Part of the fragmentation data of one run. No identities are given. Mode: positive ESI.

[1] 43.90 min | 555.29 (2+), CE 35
#mz	I
866.68	138
865.56	1000
621.44	314
522.38	78
489.35	157
481.85	76
245.19	220

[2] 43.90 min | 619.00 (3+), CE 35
#mz	I
782.05	71
781.21	1000
732.53	32
731.68	380
696.58	272
695.98	370
465.11	92
394.15	55
295.13	107
267.10	41

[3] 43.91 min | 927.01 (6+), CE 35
#mz	I
1997.14	825
1992.97	246
1988.26	209
1986.57	204
1985.07	318
1981.45	156
1972.43	460
1962.36	159
1957.86	207
1952.05	180
1942.50	302
1926.29	216
1923.00	376
1882.17	270
1850.62	184
1015.96	170
1012.24	192
981.83	428
871.61	209
850.54	181
736.78	148
682.44	1000

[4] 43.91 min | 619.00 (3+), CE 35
#mz	I
781.12	1000
731.61	411
696.55	187
695.93	421
465.37	53
394.12	62
295.00	87
267.16	50

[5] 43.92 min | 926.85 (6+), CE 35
#mz	I
1997.96	1000
1991.19	226
1989.05	134
1986.31	169
1981.85	136
1977.54	323
1974.84	228
1969.85	136
1967.78	169
1966.14	187
1964.41	153
1963.33	146
1961.22	575
1957.51	203
1940.05	166
1929.96	160
1920.73	209
1906.51	196
1883.93	139
1880.78	418
1866.92	178
682.48	891

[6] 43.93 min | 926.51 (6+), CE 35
#mz	I
1999.45	371
1992.05	232
1989.36	317
1985.11	363
1979.49	241
1978.53	1000
1970.26	104
1968.58	393
1966.24	191
1955.69	343
1952.58	140
1949.87	224
1945.51	120
1942.00	329
1938.51	209
1925.28	163
1869.85	207
1015.81	123
981.81	214
850.42	201
683.56	123
682.45	604

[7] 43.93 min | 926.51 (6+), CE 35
#mz	I
1998.35	272
1992.27	1000
1991.22	648
1989.75	696
1985.91	131
1980.38	274
1977.42	159
1968.42	184
1966.86	135
1959.01	539
1957.50	144
1955.76	176
1930.95	122
1930.21	152
1924.44	201
1911.14	120
1906.02	178
1895.09	224
1891.55	413
1856.51	168
682.42	698
654.60	116

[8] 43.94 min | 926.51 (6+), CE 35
#mz	I
1998.40	268
1992.69	226
1991.26	250
1989.66	187
1977.09	225
1968.93	296
1966.20	354
1958.05	263
1954.74	224
1949.40	744
1948.37	203
1945.34	214
1922.60	469
1904.09	377
1306.88	267
1015.92	337
981.98	616
871.79	409
850.56	458
736.59	300
683.52	391
682.42	1000

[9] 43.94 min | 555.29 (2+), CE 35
#mz	I
867.60	40
866.56	483
865.56	1000
622.44	121
621.45	424
522.44	87
490.34	46
489.25	192
482.03	98
245.08	306

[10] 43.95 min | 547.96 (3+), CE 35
#mz	I
748.16	35
675.47	126
674.63	1000
625.16	193
589.60	134
295.07	90
267.18	54

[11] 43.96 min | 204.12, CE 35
#mz	I
185.91	1000
158.02	418

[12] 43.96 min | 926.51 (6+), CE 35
#mz	I
1998.37	143
1995.90	143
1994.06	314
1993.17	308
1986.53	175
1985.45	173
1983.30	123
1977.85	1000
1976.86	159
1973.91	118
1970.72	244
1967.12	347
1963.44	156
1962.44	275
1958.35	447
1954.92	132
1937.15	99
1889.68	469
1872.29	854
872.02	99
850.63	159
682.46	492

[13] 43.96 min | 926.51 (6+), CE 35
#mz	I
1999.45	454
1997.83	144
1996.56	334
1995.48	217
1994.47	182
1992.31	251
1989.84	305
1987.63	1000
1984.66	519
1982.18	313
1981.35	402
1977.48	175
1973.29	529
1958.37	743
1925.27	203
1916.76	349
1905.70	177
1876.15	171
1873.32	143
1869.91	176
1015.83	178
682.44	667

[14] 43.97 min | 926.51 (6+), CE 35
#mz	I
1994.22	156
1985.30	251
1981.54	247
1978.60	138
1974.42	464
1973.14	206
1953.05	194
1897.55	172
1826.05	186
1307.42	207
1306.71	216
1275.00	219
1016.33	158
1015.64	270
1003.45	144
988.66	207
988.01	178
981.88	1000
871.84	750
850.50	899
736.72	529
682.41	228

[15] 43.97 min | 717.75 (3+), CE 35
#mz	I
1994.36	58
1990.37	67
1986.80	36
1985.22	46
1982.62	115
1963.06	34
1933.69	84
1902.02	35
1073.72	47
977.83	79
977.05	40
928.61	42
927.84	290
879.14	93
878.36	390
844.18	109
829.65	165
828.82	1000
820.21	31
537.56	31
496.37	67
397.25	51

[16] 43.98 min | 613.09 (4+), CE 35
#mz	I
1996.64	98
1995.22	181
1983.56	75
1974.85	69
1973.06	161
1965.48	65
1917.99	125
904.88	107
840.67	81
776.25	202
774.87	1000
770.63	64
768.76	145
732.29	117
731.62	383
725.42	78
719.60	208
711.02	60
693.56	558
660.51	152
604.94	110
529.47	108

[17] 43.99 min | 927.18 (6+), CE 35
#mz	I
1996.16	348
1995.05	221
1990.99	423
1989.36	237
1985.07	210
1981.95	428
1980.58	260
1971.42	296
1955.84	320
1945.47	198
1921.18	421
1848.26	272
1307.05	324
1275.11	270
1016.02	550
988.25	278
981.98	1000
874.08	212
871.94	411
850.54	729
736.71	541
682.50	539

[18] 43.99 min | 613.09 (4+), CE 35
#mz	I
1998.87	224
1998.10	389
1993.42	123
1991.51	99
1981.54	233
1978.55	163
1966.74	128
1965.36	92
1964.61	219
990.02	80
904.78	98
776.24	228
774.84	1000
770.65	86
768.78	234
731.82	450
719.70	249
711.15	127
693.47	667
660.43	249
604.71	125
529.58	84

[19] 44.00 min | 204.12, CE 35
#mz	I
185.90	1000
157.97	469

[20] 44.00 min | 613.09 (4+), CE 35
#mz	I
1999.77	113
1997.87	114
1991.22	92
1989.97	354
1983.31	143
905.72	76
904.83	94
840.80	151
776.77	189
775.49	511
774.66	1000
770.59	91
769.45	83
768.78	177
731.81	473
725.49	113
719.72	194
711.03	176
693.55	986
660.41	152
604.68	110
529.59	148

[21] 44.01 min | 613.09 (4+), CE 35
#mz	I
1999.93	215
1995.97	263
1991.07	111
1956.37	282
1870.41	117
840.68	143
776.28	228
775.13	941
774.50	470
769.05	268
768.25	122
763.17	138
731.85	543
720.12	199
719.41	147
711.28	136
694.12	205
693.45	1000
660.51	235
642.63	114
604.63	142
529.49	173

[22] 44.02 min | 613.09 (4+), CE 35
#mz	I
1992.70	373
1981.66	176
1969.17	165
1962.03	142
1959.16	89
1954.94	254
1904.88	68
905.20	80
840.75	126
832.11	69
776.12	201
774.84	1000
770.59	76
768.88	284
731.78	424
725.58	84
719.68	182
711.06	72
693.51	698
660.44	144
642.63	77
529.51	113

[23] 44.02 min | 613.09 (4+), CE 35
#mz	I
1999.35	694
1997.00	187
1980.61	121
1977.08	591
1969.87	182
1958.62	481
1912.05	169
904.82	146
840.87	125
776.20	301
775.12	993
774.51	512
768.82	443
732.15	310
731.50	282
725.89	148
719.73	276
711.08	127
693.58	1000
660.46	253
604.68	123
529.56	146

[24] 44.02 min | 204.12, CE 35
#mz	I
185.88	1000
158.02	467

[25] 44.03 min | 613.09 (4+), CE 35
#mz	I
1999.86	238
1997.23	293
1978.07	193
1972.97	544
1965.37	307
1929.59	200
1925.19	255
1863.24	213
840.72	176
776.28	384
775.34	763
774.71	1000
769.09	373
768.37	229
732.41	290
731.76	482
720.25	224
719.51	198
694.03	395
693.38	762
660.40	241
604.86	228

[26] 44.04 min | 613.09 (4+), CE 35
#mz	I
1999.29	258
1996.87	125
1988.20	212
1961.56	220
1958.91	152
1928.50	300
1838.48	113
905.30	109
840.73	156
776.32	189
775.39	515
774.70	1000
769.30	195
768.61	223
763.01	108
731.88	480
719.70	224
711.16	167
694.06	275
693.39	730
660.75	154
529.56	146

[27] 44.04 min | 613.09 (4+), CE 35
#mz	I
1987.97	323
1986.36	106
1984.22	326
1982.57	113
1977.84	314
1967.10	105
1963.45	125
1941.55	101
1868.55	226
904.82	133
775.96	127
774.85	1000
769.23	97
768.51	184
732.24	142
731.50	504
719.73	262
711.24	126
693.47	670
660.46	190
604.76	137
529.53	123

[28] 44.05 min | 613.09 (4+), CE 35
#mz	I
1997.86	219
1996.79	108
1995.81	412
1991.04	98
1981.15	81
1974.26	165
1959.21	86
1954.17	86
1952.81	193
1923.80	100
904.75	110
840.84	130
776.71	127
775.83	168
774.83	1000
768.75	180
731.87	460
719.72	276
693.60	760
660.53	142
604.93	84
529.54	89

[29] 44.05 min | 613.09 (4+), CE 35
#mz	I
1998.73	138
1994.14	289
1990.06	157
1977.59	112
1972.92	195
904.81	140
840.70	139
778.52	107
776.12	350
775.03	788
774.41	383
769.18	203
767.90	109
732.19	326
731.41	309
725.55	116
719.64	213
693.65	1000
660.50	180
642.62	121
604.75	121
529.56	118

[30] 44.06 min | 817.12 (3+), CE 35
#mz	I
1998.97	346
1997.98	184
1988.58	458
1987.72	542
1982.04	200
1979.11	336
1963.20	289
1960.65	155
1954.46	178
1868.98	171
1161.86	408
1161.15	163
1153.03	207
1097.60	207
1096.94	286
1096.14	164
1040.30	266
1039.48	911
990.85	237
989.92	1000
775.05	362
768.98	196

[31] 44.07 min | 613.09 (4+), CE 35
#mz	I
1999.44	95
1966.45	215
1957.82	80
1951.40	182
1920.41	145
904.76	135
840.68	157
776.77	171
775.52	595
774.73	1000
769.85	118
768.85	351
767.49	79
731.93	562
731.12	95
719.65	266
694.17	271
693.41	769
660.45	193
642.56	96
604.86	180
529.50	127

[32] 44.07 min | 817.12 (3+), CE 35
#mz	I
1992.97	175
1989.59	249
1986.74	167
1979.39	371
1978.43	175
1963.20	182
1960.38	252
1958.88	218
1927.04	197
1161.96	379
1161.18	210
1152.56	333
1097.77	206
1097.10	422
1096.15	149
1040.32	143
1039.53	1000
990.36	835
989.70	475
980.99	161
775.02	335
768.97	200

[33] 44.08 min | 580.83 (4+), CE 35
#mz	I
1990.68	108
1987.30	32
1977.84	34
1974.77	54
1971.60	60
1968.75	56
1965.69	53
1958.74	30
1954.84	62
1952.70	49
1951.12	35
1940.80	33
1929.00	30
703.22	1000
527.68	624

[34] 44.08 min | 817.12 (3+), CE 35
#mz	I
1994.84	475
1989.52	161
1976.78	139
1932.45	164
1916.33	441
1162.59	260
1161.49	445
1153.48	173
1152.50	197
1097.98	220
1097.04	446
1096.26	192
1040.40	506
1039.52	929
990.77	262
990.01	1000
805.89	194
775.80	146
774.92	453
774.20	131
768.92	246
693.46	132

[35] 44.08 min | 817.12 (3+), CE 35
#mz	I
1989.37	600
1988.75	102
1982.58	132
1978.97	105
1976.38	113
1966.30	203
1945.16	131
1928.48	103
1899.69	256
1161.53	510
1152.47	203
1096.99	470
1096.01	127
1039.59	978
990.73	127
989.95	1000
980.98	109
925.87	134
805.75	123
774.89	417
768.85	176
693.35	127

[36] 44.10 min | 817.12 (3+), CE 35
#mz	I
1972.94	166
1971.67	241
1958.07	167
1944.33	151
1162.44	198
1161.55	607
1153.33	152
1152.55	370
1097.67	242
1096.96	604
1040.82	175
1039.91	1000
1039.18	597
990.41	958
989.76	790
981.07	202
975.39	170
805.92	224
774.87	582
769.11	200
731.40	233
693.43	291

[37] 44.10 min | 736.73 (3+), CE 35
#mz	I
1999.74	174
1999.00	337
1996.53	299
1985.44	105
1977.44	133
1974.76	154
1970.92	73
1960.23	133
1950.94	234
1927.40	148
1914.67	92
1041.74	326
1040.84	1000
1032.41	109
977.16	126
976.35	513
919.38	523
918.67	407
869.73	883
869.09	773
725.41	77
712.87	93

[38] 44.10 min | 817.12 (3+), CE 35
#mz	I
1996.37	569
1988.45	161
1984.09	142
1981.08	678
1980.14	163
1976.94	136
1963.20	422
1946.07	159
1911.71	269
1162.23	124
1161.42	481
1152.55	249
1097.39	238
1096.61	297
1039.90	523
1039.23	540
989.92	1000
980.99	174
925.82	144
774.84	353
768.83	164
693.30	143

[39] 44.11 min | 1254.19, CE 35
#mz	I
1238.15	637
1223.49	502
1206.99	220
1182.43	346
1157.59	242
1144.77	205
1120.93	227
1120.04	1000
1013.30	167
1012.67	240

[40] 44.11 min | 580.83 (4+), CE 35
#mz	I
1993.64	31
1982.37	36
1970.78	45
1968.60	34
1957.52	63
1955.71	54
1927.66	64
1913.74	31
1819.44	46
703.23	1000
527.70	617

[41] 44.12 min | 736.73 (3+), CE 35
#mz	I
1993.58	48
1992.43	71
1988.63	126
1984.49	55
1981.13	47
1972.37	53
1960.97	211
1959.58	55
1949.68	159
1919.35	52
1912.24	114
1041.68	182
1040.94	612
1032.00	82
977.27	119
976.44	496
919.83	93
918.89	477
870.21	122
869.39	1000
820.79	51
725.55	63

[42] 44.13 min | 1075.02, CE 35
#mz	I
1999.67	162
1996.28	262
1990.47	275
1987.99	415
1985.77	413
1984.85	365
1981.39	557
1979.03	199
1978.11	326
1974.79	298
1973.86	615
1969.57	302
1965.78	254
1960.35	300
1952.29	291
1949.98	1000
1945.57	244
1931.90	179
1916.62	145
1899.62	216
1898.59	160
1806.98	188

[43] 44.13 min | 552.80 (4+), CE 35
#mz	I
1996.40	63
1989.63	109
1962.55	358
1953.85	137
1952.62	63
1932.36	130
1912.12	58
1858.20	163
961.27	62
904.85	146
840.71	120
776.24	477
720.50	110
719.68	1000
679.01	107
658.53	177
641.36	234
637.99	169
529.46	241
517.81	79
401.37	94
288.33	97

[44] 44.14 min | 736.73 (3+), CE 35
#mz	I
1998.75	158
1981.59	205
1977.91	256
1976.94	82
1965.86	129
1959.09	125
1943.24	54
1923.31	58
1864.15	71
1046.07	41
1040.92	669
1031.93	77
1017.95	47
991.68	43
976.79	312
976.12	196
918.85	525
870.18	62
869.31	1000
725.17	56
712.75	46
472.16	40

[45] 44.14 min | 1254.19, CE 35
#mz	I
1238.86	399
1237.98	684
1235.04	254
1223.41	625
1220.18	213
1206.49	277
1153.73	235
1120.33	1000
1119.66	345
1033.25	231
1013.06	329

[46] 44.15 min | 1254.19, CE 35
#mz	I
1237.91	539
1223.33	443
1182.37	200
1157.75	238
1120.21	1000
1033.28	402
1013.12	305

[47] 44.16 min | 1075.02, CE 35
#mz	I
1999.81	157
1999.21	123
1996.83	365
1996.03	173
1994.14	227
1986.41	252
1977.76	114
1971.10	701
1968.44	1000
1967.63	300
1965.76	101
1964.76	302
1964.08	258
1961.45	180
1960.01	309
1951.28	187
1937.68	171
1933.14	215
1913.47	153
1897.33	155
1890.82	97
1876.88	226

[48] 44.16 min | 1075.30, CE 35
#mz	I
1042.01	1000
810.34	370

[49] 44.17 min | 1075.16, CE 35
#mz	I
1997.49	1000
1996.50	974
1994.27	245
1993.45	926
1988.16	955
1984.22	560
1982.96	403
1981.83	181
1978.96	693
1972.72	249
1967.65	145
1965.13	854
1958.28	199
1953.25	931
1949.49	169
1945.02	155
1938.30	167
1927.19	282
1919.32	170
1910.91	197
1902.83	257
1897.96	394

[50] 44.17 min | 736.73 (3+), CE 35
#mz	I
1996.16	237
1994.80	45
1992.12	39
1973.37	87
1968.10	64
1956.75	46
1919.93	49
1918.58	34
1874.08	35
1041.32	622
1040.65	233
1031.90	78
1017.90	32
977.33	108
976.37	424
919.38	378
918.61	309
870.18	185
869.33	1000
840.78	40
725.90	39
712.84	63

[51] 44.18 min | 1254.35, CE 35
#mz	I
1237.97	464
1223.64	701
1220.42	192
1207.23	250
1182.49	331
1158.30	219
1120.90	285
1120.01	1000
1114.61	190
1033.48	306
1013.00	494

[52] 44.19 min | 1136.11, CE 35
#mz	I
1997.84	440
1996.30	189
1993.27	182
1991.98	453
1990.98	210
1989.32	538
1983.69	906
1980.33	402
1978.12	354
1974.94	395
1973.88	778
1972.24	583
1967.88	241
1955.42	1000
1953.15	264
1931.91	410
1930.33	222
1921.83	211
1914.31	374
1909.16	168
1905.91	338
1864.98	764

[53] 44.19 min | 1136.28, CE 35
#mz	I
1119.12	1000
1114.32	685
1095.27	722
1083.88	693
579.35	629

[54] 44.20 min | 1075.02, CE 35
#mz	I
1999.88	1000
1994.44	86
1987.45	69
1986.79	307
1984.78	170
1983.08	81
1980.09	72
1979.28	86
1978.48	59
1977.29	141
1972.38	88
1970.84	149
1969.63	67
1965.30	161
1960.68	82
1956.10	111
1947.16	120
1943.86	209
1926.82	63
1912.44	100
1891.28	141
1883.38	102

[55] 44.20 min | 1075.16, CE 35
#mz	I
1999.09	147
1995.18	142
1993.68	237
1992.20	351
1991.35	946
1988.14	227
1984.80	489
1983.86	131
1982.85	247
1981.82	182
1980.71	252
1977.35	499
1968.40	133
1966.29	752
1961.77	152
1958.16	215
1952.74	1000
1945.50	158
1936.02	186
1920.47	143
1890.64	177
1858.21	201

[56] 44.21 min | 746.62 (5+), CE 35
#mz	I
1999.94	192
1991.11	216
1987.77	137
1986.65	174
1985.87	145
1984.17	558
1982.36	329
1978.92	144
1977.37	396
1962.69	137
1955.96	380
1914.96	316
937.63	869
921.64	175
920.50	571
914.04	424
880.85	427
831.87	192
703.39	1000
685.52	891
660.77	219
460.85	141

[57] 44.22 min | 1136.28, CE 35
#mz	I
1118.77	1000

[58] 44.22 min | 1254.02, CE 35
#mz	I
1239.06	146
1238.09	574
1230.57	211
1223.34	333
1206.65	272
1182.23	178
1157.58	239
1119.95	1000
1118.66	150
1114.23	148

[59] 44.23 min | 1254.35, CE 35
#mz	I
1237.92	548
1223.39	642
1207.06	367
1182.41	220
1157.85	175
1144.83	180
1120.67	524
1119.93	1000
1012.95	167

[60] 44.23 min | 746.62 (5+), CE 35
#mz	I
1998.90	701
1997.29	1000
1996.14	143
1990.50	187
1989.40	247
1987.59	114
1979.93	237
1975.76	130
1971.75	142
1962.08	287
1953.12	652
1940.11	125
1937.76	189
1913.85	276
1871.86	142
1834.80	119
937.40	139
920.61	138
913.70	217
880.59	131
703.36	383
660.66	139

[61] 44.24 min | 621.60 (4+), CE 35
#mz	I
1995.74	37
1984.71	55
1983.03	40
1954.55	85
762.85	35
757.59	1000
568.48	949

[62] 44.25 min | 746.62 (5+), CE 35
#mz	I
1997.89	160
1986.97	489
1956.33	433
1954.39	116
1930.26	451
1927.40	116
1920.97	552
1891.94	113
1845.14	112
1844.51	113
937.55	802
921.54	125
920.48	571
913.92	583
880.89	438
831.75	293
782.73	111
703.35	1000
685.60	701
660.60	155
496.52	121
460.87	132

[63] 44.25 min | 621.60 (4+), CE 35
#mz	I
1998.15	53
1990.86	47
1978.08	30
1969.38	70
1943.95	58
1892.38	37
762.74	35
757.45	962
725.21	34
593.30	31
568.37	1000

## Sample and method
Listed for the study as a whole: food metagenome, blank sample
Mass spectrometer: LTQ-FT (Thermo Fisher Scientific)
Run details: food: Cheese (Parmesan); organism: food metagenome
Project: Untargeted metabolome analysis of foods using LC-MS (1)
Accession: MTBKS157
